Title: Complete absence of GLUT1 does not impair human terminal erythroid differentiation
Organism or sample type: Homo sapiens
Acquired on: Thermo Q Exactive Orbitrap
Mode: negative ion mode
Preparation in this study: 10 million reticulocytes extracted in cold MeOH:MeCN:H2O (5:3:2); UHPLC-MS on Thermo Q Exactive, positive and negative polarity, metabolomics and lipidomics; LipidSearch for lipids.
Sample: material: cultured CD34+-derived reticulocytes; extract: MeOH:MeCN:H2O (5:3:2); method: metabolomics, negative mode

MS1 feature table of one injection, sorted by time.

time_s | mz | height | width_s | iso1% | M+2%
187 | 135.9436 | 7.8e3 | 24 | - | -
187 | 369.2579 | 7.6e3 | 11 | - | -
187 | 539.3258 | 6.8e3 | 2 | - | -
187 | 125.8986 | 6.5e3 | 4 | - | -
187 | 289.0868 | 6.2e3 | 4 | - | -
187 | 340.2029 | 1.6e4 | 39 | - | -
187 | 465.3064 | 1.1e4 | 12 | - | -
187 | 145.0856 | 9.9e3 | 20 | - | -
187 | 722.9717 | 9.8e3 | 5 | - | -
187 | 559.3358 | 8.5e3 | 6 | - | -
187 | 687.4727 | 8.4e3 | 2 | - | -
187 | 499.0893 | 8.0e3 | 11 | - | -
187 | 103.0384 | 7.9e3 | 16 | - | -
187 | 911.4565 | 7.5e3 | 3 | - | -
187 | 452.2929 | 7.4e3 | 6 | - | -
187 | 128.9314 | 6.8e3 | 6 | - | -
187 | 112.0136 | 6.6e3 | 5 | - | -
187 | 239.1282 | 6.5e3 | 15 | - | -
187 | 824.5766 | 4.7e3 | 3 | - | -
188 | 536.3802 | 6.0e4 | 39 | - | -
188 | 544.4496 | 3.3e4 | 4 | 37 | 36
188 | 326.1873 | 2.8e4 | 42 | - | -
188 | 822.4376 | 1.5e4 | 8 | 52 | -
188 | 706.5707 | 1.5e4 | 24 | - | -
188 | 705.9804 | 1.5e4 | 12 | - | -
188 | 554.4783 | 1.4e4 | 5 | 51 | -
188 | 779.5598 | 1.4e4 | 10 | - | -
188 | 842.5906 | 1.3e4 | 8 | - | -
188 | 145.0492 | 1.0e4 | 35 | - | -
188 | 817.5786 | 1.0e4 | 2 | - | -
188 | 431.2115 | 9.9e3 | 8 | - | -
188 | 90.0081 | 9.5e3 | 3 | - | -
188 | 421.1479 | 9.0e3 | 7 | - | -
188 | 696.4538 | 8.8e3 | 3 | - | -
188 | 596.3471 | 8.1e3 | 3 | - | -
188 | 785.5081 | 7.6e3 | 2 | - | -
188 | 595.3717 | 7.1e3 | 8 | - | -
188 | 229.1440 | 7.1e3 | 4 | - | -
188 | 241.1076 | 7.0e3 | 13 | - | -
188 | 144.0652 | 6.5e3 | 4 | - | -
188 | 152.0340 | 6.1e3 | 2 | - | -
189 | 571.4682 | 9.4e3 | 5 | - | -
189 | 770.5698 | 8.6e3 | 17 | - | -
189 | 514.3589 | 6.7e3 | 4 | - | -
189 | 112.0024 | 6.1e3 | 4 | - | -
189 | 393.2773 | 2.8e4 | 2 | - | -
189 | 403.3060 | 2.6e4 | 2 | - | -
189 | 417.3218 | 2.5e4 | 2 | - | -
189 | 395.2739 | 9.3e3 | 2 | - | -
189 | 218.8515 | 8.0e3 | 15 | - | -
189 | 211.1330 | 6.1e3 | 6 | - | -
189 | 139.9974 | 5.0e3 | 2 | - | -
190 | 465.3579 | 8.8e3 | 2 | - | -
190 | 138.8945 | 7.9e3 | 6 | - | -
190 | 393.3736 | 6.4e3 | 4 | - | -
190 | 687.4735 | 8.2e3 | 6 | - | -
190 | 119.9313 | 5.3e3 | 3 | - | -
191 | 333.2796 | 4.4e4 | 2 | 21 | -
191 | 655.4211 | 3.1e4 | 2 | 48 | -
191 | 967.5701 | 1.7e4 | 2 | - | -
191 | 239.0663 | 7.6e3 | 3 | - | -
191 | 599.5434 | 2.2e4 | 2 | - | -
191 | 297.2793 | 1.5e4 | 5 | - | -
191 | 351.0721 | 8.2e3 | 5 | - | -
191 | 83.9292 | 7.4e3 | 10 | - | -
191 | 144.0652 | 6.1e3 | 3 | - | -
191 | 392.3194 | 7.2e3 | 3 | - | -
191 | 112.9977 | 7.0e3 | 16 | - | -
191 | 141.9223 | 6.0e3 | 3 | - | -
192 | 611.3287 | 8.3e3 | 11 | - | -
192 | 84.0267 | 7.5e3 | 4 | - | -
192 | 902.5214 | 6.7e3 | 4 | - | -
192 | 741.4970 | 6.5e3 | 4 | - | -
192 | 259.1183 | 6.4e3 | 14 | - | -
192 | 177.0578 | 5.6e3 | 5 | - | -
192 | 243.0869 | 7.1e3 | 5 | - | -
192 | 79.9557 | 6.8e3 | 9 | - | -
193 | 118.8981 | 9.0e3 | 18 | - | -
193 | 159.0286 | 9.0e3 | 34 | - | -
193 | 227.0142 | 5.8e3 | 6 | - | -
193 | 753.5632 | 5.6e3 | 2 | - | -
193 | 100.9659 | 3.2e4 | 36 | - | -
193 | 110.9741 | 1.6e4 | 45 | - | -
193 | 295.2637 | 1.5e4 | 3 | - | -
193 | 578.3457 | 1.4e4 | 7 | - | -
193 | 102.9552 | 1.1e4 | 25 | - | -
193 | 357.1222 | 7.7e3 | 14 | - | -
193 | 118.0282 | 6.6e3 | 4 | - | -
193 | 271.1183 | 5.9e3 | 4 | - | -
193 | 87.0434 | 5.2e3 | 5 | - | -
193 | 150.0546 | 4.4e3 | 3 | - | -
194 | 98.9702 | 9.3e3 | 7 | - | -
194 | 112.0137 | 8.0e3 | 2 | - | -
194 | 96.0074 | 7.8e3 | 11 | - | -
194 | 179.9877 | 8.0e3 | 6 | - | -
194 | 391.2896 | 5.7e3 | 7 | - | -
194 | 215.1281 | 4.3e3 | 5 | - | -
195 | 571.4361 | 1.1e4 | 4 | - | -
195 | 573.3097 | 7.6e3 | 3 | - | -
195 | 136.9899 | 6.7e3 | 12 | - | -
195 | 672.9560 | 6.4e3 | 8 | - | -
195 | 473.2195 | 5.7e3 | 6 | - | -
195 | 125.8983 | 7.7e3 | 5 | - | -
195 | 789.5474 | 6.9e3 | 2 | - | -
195 | 709.6101 | 6.5e3 | 3 | - | -
195 | 153.0908 | 5.9e3 | 3 | - | -
195 | 412.1703 | 5.2e3 | 5 | - | -
196 | 221.0662 | 9.5e3 | 20 | - | -
196 | 535.3505 | 8.2e3 | 21 | - | -
196 | 139.0134 | 7.7e3 | 23 | - | -
196 | 168.0290 | 5.9e3 | 3 | - | -
196 | 337.2051 | 5.9e3 | 8 | - | -
196 | 191.0735 | 5.7e3 | 3 | - | -
196 | 327.1799 | 9.4e3 | 33 | - | -
196 | 119.9313 | 8.8e3 | 14 | - | -
196 | 231.0868 | 8.3e3 | 19 | - | -
196 | 97.0642 | 8.2e3 | 24 | - | -
196 | 127.0749 | 7.6e3 | 10 | - | -
196 | 525.3096 | 7.2e3 | 7 | - | -
196 | 112.0024 | 7.0e3 | 2 | - | -
196 | 155.1064 | 6.6e3 | 5 | - | -
196 | 84.0268 | 6.4e3 | 3 | - | -
196 | 113.9246 | 6.3e3 | 2 | - | -
196 | 573.1078 | 6.2e3 | 7 | - | -
196 | 135.0491 | 5.3e3 | 3 | - | -
196 | 156.9895 | 5.1e3 | 2 | - | -
196 | 341.1954 | 4.8e3 | 3 | - | -
196 | 814.4329 | 1.0e4 | 9 | - | -
196 | 514.3585 | 6.6e3 | 4 | - | -
197 | 174.8860 | 6.0e3 | 4 | - | -
197 | 213.1123 | 5.0e3 | 6 | - | -
197 | 160.9101 | 1.6e4 | 38 | - | -
198 | 118.9311 | 5.5e4 | 23 | - | -
198 | 279.1631 | 8.6e3 | 18 | - | -
198 | 680.4771 | 7.9e3 | 3 | - | -
198 | 369.2675 | 6.4e3 | 3 | - | -
198 | 112.0136 | 6.2e3 | 7 | - | -
198 | 229.1440 | 5.5e3 | 2 | - | -
198 | 164.0340 | 5.5e3 | 5 | - | -
198 | 227.1646 | 6.0e3 | 2 | - | -
198 | 143.0335 | 5.6e3 | 20 | - | -
198 | 687.4734 | 6.2e3 | 2 | - | -
198 | 682.5487 | 5.6e3 | 8 | - | -
199 | 295.2638 | 1.3e4 | 2 | - | -
199 | 325.3107 | 8.5e3 | 2 | - | -
199 | 135.0490 | 6.1e3 | 4 | - | -
199 | 203.0736 | 5.8e3 | 5 | - | -
199 | 790.5947 | 4.7e3 | 3 | - | -
200 | 126.9344 | 1.2e4 | 42 | - | -
200 | 745.1375 | 1.0e4 | 21 | - | -
200 | 218.8515 | 9.1e3 | 14 | - | -
200 | 789.5479 | 9.1e3 | 4 | - | -
200 | 125.8984 | 8.8e3 | 7 | - | -
200 | 498.0929 | 8.5e3 | 2 | - | -
200 | 88.0387 | 8.3e3 | 29 | - | -
200 | 132.9219 | 7.3e3 | 16 | - | -
200 | 596.3473 | 7.1e3 | 3 | - | -
200 | 299.1492 | 7.0e3 | 14 | - | -
200 | 420.1521 | 6.4e3 | 2 | - | -
200 | 770.5700 | 6.2e3 | 2 | - | -
200 | 560.3299 | 5.5e3 | 4 | - | -
200 | 243.0869 | 4.6e3 | 4 | - | -
200 | 580.4937 | 2.0e4 | 5 | 49 | -
200 | 692.6192 | 9.9e3 | 16 | - | -
200 | 111.0072 | 6.9e3 | 9 | - | -
200 | 101.0591 | 5.9e3 | 6 | - | -
201 | 102.0180 | 1.1e4 | 38 | - | -
201 | 369.3004 | 1.4e4 | 3 | - | -
201 | 240.0809 | 6.8e3 | 7 | - | -
201 | 321.2100 | 5.5e3 | 3 | - | -
202 | 643.5762 | 8.3e3 | 15 | - | -
202 | 594.5095 | 7.5e3 | 5 | - | -
202 | 597.4846 | 1.7e4 | 4 | - | -
202 | 840.4477 | 1.1e4 | 14 | - | -
202 | 814.4324 | 1.1e4 | 6 | - | -
202 | 786.5302 | 9.8e3 | 5 | - | -
202 | 475.3897 | 9.8e3 | 4 | - | -
202 | 770.5698 | 9.7e3 | 4 | - | -
202 | 115.0021 | 9.2e3 | 19 | - | -
202 | 911.4569 | 8.6e3 | 3 | - | -
202 | 267.1433 | 8.3e3 | 9 | - | -
202 | 845.6090 | 7.6e3 | 5 | - | -
202 | 647.3053 | 7.5e3 | 6 | - | -
202 | 276.0530 | 6.9e3 | 4 | - | -
202 | 786.6716 | 6.9e3 | 5 | - | -
202 | 195.9048 | 6.8e3 | 5 | - | -
202 | 255.1962 | 6.6e3 | 8 | - | -
202 | 144.0440 | 6.6e3 | 5 | - | -
202 | 271.1184 | 6.6e3 | 11 | - | -
202 | 709.6095 | 6.5e3 | 5 | - | -
202 | 159.9178 | 6.4e3 | 4 | - | -
202 | 611.3285 | 6.3e3 | 7 | - | -
203 | 130.0494 | 6.5e3 | 5 | - | -
203 | 341.1953 | 5.8e3 | 3 | - | -
203 | 96.0074 | 5.7e3 | 5 | - | -
203 | 79.9558 | 5.7e3 | 7 | - | -
203 | 190.0135 | 5.6e3 | 5 | - | -
204 | 135.0436 | 7.9e3 | 9 | - | -
204 | 118.8981 | 7.3e3 | 3 | - | -
204 | 83.9292 | 6.5e3 | 5 | - | -
204 | 525.3093 | 5.8e3 | 5 | - | -
204 | 127.0386 | 1.1e4 | 14 | - | -
204 | 275.1680 | 7.5e3 | 12 | - | -
205 | 187.0601 | 1.2e4 | 14 | - | -
205 | 832.6032 | 1.2e4 | 5 | - | -
205 | 709.4620 | 9.7e3 | 4 | - | -
205 | 705.9804 | 9.6e3 | 8 | - | -
205 | 110.8974 | 8.4e3 | 26 | - | -
205 | 240.0632 | 7.1e3 | 4 | - | -
205 | 169.0145 | 6.9e3 | 4 | - | -
205 | 366.1649 | 6.6e3 | 5 | - | -
205 | 155.1064 | 6.1e3 | 8 | - | -
205 | 367.2148 | 5.8e3 | 2 | - | -
205 | 131.0154 | 5.6e3 | 3 | - | -
205 | 240.0811 | 5.5e3 | 4 | - | -
205 | 142.9427 | 5.1e3 | 2 | - | -
205 | 125.8984 | 1.0e4 | 3 | - | -
205 | 112.9976 | 8.6e3 | 4 | - | -
205 | 253.0928 | 6.3e3 | 8 | - | -
206 | 293.1792 | 2.8e4 | 41 | - | -
206 | 73.0278 | 8.9e3 | 21 | - | -
206 | 127.8958 | 7.6e3 | 4 | - | -
206 | 203.0736 | 7.1e3 | 6 | - | -
206 | 205.0528 | 7.0e3 | 3 | - | -
206 | 159.0286 | 6.7e3 | 9 | - | -
206 | 337.2050 | 6.6e3 | 3 | - | -
206 | 299.1491 | 6.4e3 | 4 | - | -
206 | 113.0228 | 6.3e3 | 2 | - | -
206 | 722.9716 | 6.3e3 | 3 | - | -
206 | 311.2952 | 6.1e3 | 2 | - | -
206 | 215.1280 | 5.7e3 | 4 | - | -
206 | 113.9246 | 5.0e3 | 4 | - | -
206 | 477.3581 | 8.7e3 | 2 | - | -
206 | 755.5279 | 8.3e3 | 3 | - | -
206 | 179.9878 | 7.5e3 | 11 | - | -
206 | 161.0442 | 7.0e3 | 22 | - | -
206 | 213.0760 | 6.9e3 | 7 | - | -
206 | 282.2515 | 6.7e3 | 5 | - | -
206 | 98.9702 | 5.5e3 | 3 | - | -
206 | 213.1123 | 5.0e3 | 6 | - | -
206 | 170.0810 | 4.9e3 | 3 | - | -
207 | 463.3423 | 1.1e4 | 2 | - | -
207 | 687.4739 | 7.4e3 | 5 | - | -
207 | 125.8982 | 1.1e4 | 4 | - | -
207 | 80.9635 | 4.8e3 | 4 | - | -
207 | 266.1511 | 2.2e4 | 38 | - | -
207 | 122.0233 | 9.6e3 | 11 | - | -
207 | 191.0735 | 6.6e3 | 2 | - | -
208 | 752.5319 | 9.3e3 | 11 | - | -
208 | 243.1232 | 7.9e3 | 31 | - | -
208 | 141.0907 | 5.6e3 | 3 | - | -
208 | 138.8944 | 8.8e3 | 3 | - | -
209 | 445.3714 | 3.2e4 | 3 | 41 | -
209 | 589.4684 | 5.5e4 | 3 | 46 | -
209 | 351.2512 | 5.2e4 | 3 | 17 | -
209 | 567.5350 | 4.9e4 | 2 | 43 | -
209 | 757.6562 | 4.9e4 | 3 | 74 | -
209 | 319.2407 | 3.9e4 | 2 | 20 | 39
209 | 136.8972 | 3.0e4 | 5 | - | -
209 | 925.8444 | 2.5e4 | 2 | 90 | -
209 | 287.9939 | 2.2e4 | 20 | - | -
209 | 367.2248 | 1.7e4 | 3 | - | -
209 | 523.3485 | 1.6e4 | 2 | - | -
209 | 142.9235 | 1.6e4 | 15 | - | -
209 | 741.4969 | 1.4e4 | 2 | - | -
209 | 136.9630 | 1.1e4 | 32 | - | -
209 | 656.4581 | 1.1e4 | 7 | - | -
209 | 298.1559 | 1.1e4 | 8 | - | -
209 | 175.0420 | 9.7e3 | 2 | - | -
209 | 515.2808 | 9.0e3 | 32 | - | -
209 | 473.2201 | 8.8e3 | 2 | - | -
209 | 141.9223 | 8.0e3 | 15 | - | -
209 | 423.0736 | 7.9e3 | 26 | - | -
209 | 585.3573 | 7.7e3 | 4 | - | -
209 | 672.9557 | 7.5e3 | 6 | - | -
209 | 202.9695 | 7.4e3 | 14 | - | -
209 | 343.2194 | 7.2e3 | 2 | - | -
209 | 273.0749 | 7.2e3 | 3 | - | -
209 | 112.0136 | 6.9e3 | 3 | - | -
209 | 341.2225 | 2.6e4 | 3 | - | -
209 | 700.9829 | 1.0e4 | 5 | - | -
209 | 353.3423 | 9.4e3 | 8 | - | -
209 | 136.9899 | 7.2e3 | 8 | - | -
209 | 722.1469 | 6.9e3 | 2 | 111 | -
209 | 399.2506 | 6.3e3 | 3 | - | -
209 | 315.1807 | 5.7e3 | 3 | - | -
210 | 227.0920 | 8.0e3 | 3 | - | -
210 | 798.5536 | 8.2e3 | 4 | - | -
210 | 718.4855 | 7.7e3 | 5 | - | -
211 | 187.0601 | 1.0e4 | 7 | - | -
211 | 132.9219 | 7.1e3 | 5 | - | -
211 | 133.9903 | 1.2e4 | 10 | - | -
211 | 309.2796 | 2.8e4 | 3 | - | -
211 | 158.9105 | 1.5e4 | 32 | - | -
211 | 130.0494 | 7.7e3 | 7 | - | -
211 | 146.9646 | 7.5e3 | 5 | - | -
211 | 215.1281 | 7.0e3 | 2 | - | -
212 | 312.1717 | 2.8e4 | 45 | - | -
212 | 125.8987 | 2.6e4 | 4 | - | -
212 | 168.9881 | 2.0e4 | 47 | - | -
212 | 311.2951 | 8.2e3 | 4 | - | -
212 | 615.3602 | 7.8e3 | 5 | - | -
212 | 187.1329 | 7.4e3 | 5 | - | -
212 | 164.0341 | 6.6e3 | 4 | - | -
212 | 79.9558 | 6.5e3 | 5 | - | -
212 | 141.0907 | 5.6e3 | 3 | - | -
213 | 763.5703 | 7.7e3 | 2 | - | -
213 | 195.9049 | 6.3e3 | 3 | - | -
213 | 139.9974 | 5.8e3 | 3 | - | -
213 | 160.9419 | 1.3e4 | 10 | - | -
213 | 470.2604 | 1.2e4 | 26 | - | -
213 | 684.5890 | 9.5e3 | 12 | - | -
213 | 279.1630 | 9.2e3 | 11 | - | -
213 | 848.5846 | 9.1e3 | 12 | - | -
213 | 645.1298 | 9.1e3 | 10 | - | -
213 | 647.3054 | 7.9e3 | 4 | - | -
213 | 327.1802 | 6.2e3 | 2 | - | -
213 | 267.1433 | 5.9e3 | 4 | - | -
213 | 125.8983 | 2.3e4 | 4 | - | -
213 | 499.0894 | 1.0e4 | 18 | - | -
213 | 139.0135 | 7.4e3 | 6 | - | -
213 | 287.1134 | 6.9e3 | 5 | - | -
214 | 112.0136 | 6.4e3 | 4 | - | -
214 | 203.0737 | 6.1e3 | 5 | - | -
214 | 722.1476 | 8.5e3 | 3 | - | -
214 | 707.5743 | 6.8e3 | 3 | - | -
215 | 136.8617 | 2.7e4 | 19 | - | -
215 | 313.1646 | 1.1e4 | 16 | - | -
215 | 134.8636 | 5.6e4 | 17 | - | -
215 | 257.9386 | 1.6e4 | 5 | - | -
215 | 144.0441 | 6.3e3 | 8 | - | -
215 | 571.1108 | 1.5e4 | 16 | - | -
215 | 514.3583 | 1.1e4 | 4 | - | -
215 | 197.0133 | 9.5e3 | 5 | - | -
215 | 143.0335 | 8.1e3 | 3 | - | -
215 | 215.1280 | 7.6e3 | 3 | - | -
215 | 118.0283 | 5.7e3 | 2 | - | -
216 | 127.8958 | 1.3e4 | 10 | - | -
216 | 583.3775 | 9.5e3 | 2 | - | -
216 | 116.8933 | 8.8e3 | 4 | - | -
216 | 911.4560 | 8.2e3 | 5 | - | -
216 | 342.1764 | 3.7e4 | 16 | - | -
216 | 383.3163 | 1.1e4 | 2 | - | -
216 | 399.2510 | 1.0e4 | 5 | - | -
216 | 822.4371 | 1.0e4 | 6 | - | -
216 | 174.9328 | 1.0e4 | 24 | - | -
216 | 255.1962 | 7.4e3 | 4 | - | -
217 | 114.9476 | 4.8e4 | 41 | - | -
217 | 125.8986 | 2.6e4 | 4 | - | -
217 | 683.5938 | 2.1e4 | 6 | - | -
217 | 173.1170 | 1.6e4 | 3 | - | -
217 | 119.9313 | 1.2e4 | 4 | - | -
217 | 112.9977 | 1.2e4 | 9 | - | -
217 | 163.0420 | 1.2e4 | 7 | - | -
218 | 654.4606 | 2.4e4 | 8 | - | -
218 | 691.4630 | 1.1e4 | 3 | - | -
218 | 275.1681 | 1.1e4 | 7 | - | -
218 | 282.2516 | 9.9e3 | 3 | - | -
218 | 169.0146 | 8.8e3 | 5 | - | -
218 | 142.9428 | 8.6e3 | 11 | - | -
218 | 696.9564 | 2.2e4 | 6 | - | -
218 | 239.0931 | 2.2e4 | 8 | - | -
218 | 596.1205 | 1.2e4 | 3 | - | -
218 | 295.0854 | 1.2e4 | 5 | - | -
218 | 190.0135 | 1.2e4 | 5 | - | -
218 | 103.0384 | 1.0e4 | 11 | - | -
218 | 116.9612 | 9.9e3 | 24 | - | -
218 | 731.4360 | 9.3e3 | 4 | - | -
218 | 127.0750 | 8.1e3 | 5 | - | -
218 | 961.6035 | 2.9e4 | 3 | 62 | -
218 | 173.0627 | 1.9e4 | 12 | - | -
218 | 159.1014 | 1.4e4 | 6 | - | -
218 | 371.1377 | 1.3e4 | 7 | - | -
218 | 239.1283 | 1.1e4 | 13 | - | -
219 | 913.5827 | 5.2e4 | 3 | 60 | -
219 | 823.5659 | 2.5e4 | 8 | - | -
219 | 585.5278 | 1.9e4 | 7 | - | -
219 | 409.3108 | 1.8e4 | 2 | - | -
219 | 570.3303 | 1.8e4 | 10 | - | -
219 | 243.1231 | 1.5e4 | 2 | - | -
219 | 692.6189 | 1.5e4 | 8 | - | -
219 | 735.5224 | 1.3e4 | 3 | - | -
220 | 681.5497 | 4.6e4 | 13 | - | -
220 | 768.5292 | 4.0e4 | 7 | - | -
220 | 682.5903 | 3.1e4 | 14 | - | -
220 | 125.8987 | 2.6e4 | 4 | - | -
220 | 421.1476 | 2.6e4 | 8 | - | -
220 | 311.1169 | 2.1e4 | 6 | - | -
220 | 643.5767 | 2.1e4 | 6 | - | -
220 | 515.2810 | 1.7e4 | 5 | - | -
220 | 770.5306 | 1.6e4 | 5 | - | -
220 | 344.1733 | 1.5e4 | 14 | - | -
220 | 177.0941 | 1.4e4 | 5 | - | -
220 | 203.0736 | 1.4e4 | 3 | - | -
220 | 717.4777 | 1.3e4 | 2 | - | -
220 | 691.9642 | 1.3e4 | 3 | - | -
220 | 561.4363 | 1.2e4 | 3 | - | -
220 | 585.3579 | 1.1e4 | 7 | - | -
220 | 426.1866 | 1.1e4 | 4 | - | -
220 | 462.1163 | 1.1e4 | 3 | - | -
